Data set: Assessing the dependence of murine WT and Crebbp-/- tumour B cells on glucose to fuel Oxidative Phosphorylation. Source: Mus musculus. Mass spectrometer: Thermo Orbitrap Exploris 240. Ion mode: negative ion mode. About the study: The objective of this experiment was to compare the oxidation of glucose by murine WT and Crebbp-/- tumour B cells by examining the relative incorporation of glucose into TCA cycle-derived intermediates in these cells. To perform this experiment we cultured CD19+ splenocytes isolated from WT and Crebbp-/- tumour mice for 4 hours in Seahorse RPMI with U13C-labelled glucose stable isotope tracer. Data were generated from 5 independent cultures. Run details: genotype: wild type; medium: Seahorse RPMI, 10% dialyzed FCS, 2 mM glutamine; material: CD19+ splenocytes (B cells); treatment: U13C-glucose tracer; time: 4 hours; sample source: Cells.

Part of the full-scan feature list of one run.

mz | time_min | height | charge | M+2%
166.057 | 3.29 | 1.5e5 | - | -
166.061 | 3.29 | 5.1e4 | - | -
181.051 | 3.31 | 1.6e5 | - | -
196.028 | 3.31 | 4.8e4 | - | -
253.086 | 3.31 | 3.5e4 | - | -
106.041 | 3.34 | 1.0e5 | - | -
135.045 | 3.34 | 3.2e4 | - | -
166.050 | 3.40 | 5.3e4 | - | -
173.958 | 3.40 | 4.8e4 | - | -
151.040 | 3.40 | 3.3e4 | - | -
411.090 | 3.45 | 6.3e4 | - | -
92.035 | 3.46 | 3.0e5 | - | -
89.024 | 3.48 | 5.8e5 | 1 | 3
220.936 | 3.48 | 7.1e4 | - | -
166.051 | 3.48 | 5.6e4 | - | -
199.038 | 3.50 | 6.0e4 | - | -
166.050 | 3.50 | 5.9e4 | - | -
79.957 | 3.53 | 8.0e4 | - | -
179.035 | 3.53 | 3.3e4 | - | -
343.063 | 3.54 | 1.6e5 | - | -
312.972 | 3.54 | 4.5e4 | - | -
174.955 | 3.54 | 3.6e4 | - | -
358.880 | 3.56 | 4.3e4 | - | -
603.119 | 3.59 | 5.2e4 | - | -
156.964 | 3.60 | 3.1e5 | - | -
79.957 | 3.60 | 7.8e4 | - | -
165.058 | 3.62 | 9.2e4 | - | -
338.037 | 3.63 | 3.3e4 | - | -
164.072 | 3.65 | 2.4e5 | 1 | -
79.957 | 3.67 | 7.2e4 | - | -
141.021 | 3.68 | 4.0e4 | - | -
165.058 | 3.71 | 1.0e5 | - | -
306.058 | 3.71 | 6.7e4 | - | -
189.004 | 3.71 | 3.4e4 | - | -
445.202 | 3.73 | 4.2e4 | - | -
462.120 | 3.73 | 3.2e4 | - | -
236.005 | 3.74 | 4.6e4 | - | -
273.076 | 3.76 | 5.3e5 | 1 | 5
235.954 | 3.76 | 2.7e5 | - | -
146.966 | 3.76 | 2.4e5 | - | -
